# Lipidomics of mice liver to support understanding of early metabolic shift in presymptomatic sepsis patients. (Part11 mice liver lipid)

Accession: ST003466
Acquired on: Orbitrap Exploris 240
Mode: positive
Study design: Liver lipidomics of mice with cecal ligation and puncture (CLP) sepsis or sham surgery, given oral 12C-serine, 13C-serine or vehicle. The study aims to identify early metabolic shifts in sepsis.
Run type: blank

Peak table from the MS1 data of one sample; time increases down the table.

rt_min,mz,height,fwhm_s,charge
14.92,439.382,6.6e4,26,-
14.92,595.371,6.1e4,11,-
14.93,714.526,1.5e5,7,-
14.93,757.557,1.5e5,5,-
14.93,789.572,1.4e5,9,-
14.93,742.545,1.4e5,7,-
14.93,662.833,1.4e5,13,-
14.93,847.620,1.4e5,9,-
14.93,767.560,1.3e5,4,2
14.93,817.943,1.3e5,14,-
14.93,730.535,1.2e5,17,-
14.93,406.120,1.0e5,11,-
14.93,807.591,8.8e4,5,-
14.93,564.359,8.5e4,105,-
14.93,333.300,8.5e4,63,-
14.93,728.533,8.5e4,9,-
14.93,554.426,8.1e4,4,-
14.93,535.335,7.5e4,7,-
14.93,876.531,7.3e4,14,-
14.93,579.361,7.0e4,9,-
14.93,784.572,6.7e4,11,-
14.93,712.526,6.6e4,5,-
14.93,791.914,6.5e4,6,-
14.93,362.866,6.4e4,18,-
14.93,623.803,5.6e4,9,-
14.94,224.956,1.9e5,107,-
14.94,1421.172,1.5e5,4,-
14.94,743.634,1.5e5,5,-
14.94,733.545,1.2e5,7,2
14.94,745.547,1.1e5,11,-
14.94,571.461,1.0e5,26,-
14.94,833.604,1.0e5,7,-
14.94,797.928,9.3e4,26,3
14.94,557.349,8.8e4,8,-
14.94,227.450,8.8e4,8,-
14.94,686.202,8.6e4,6,-
14.94,670.242,7.5e4,25,-
14.94,1030.430,7.3e4,7,-
14.94,719.536,7.2e4,7,-
14.94,621.485,6.8e4,16,-
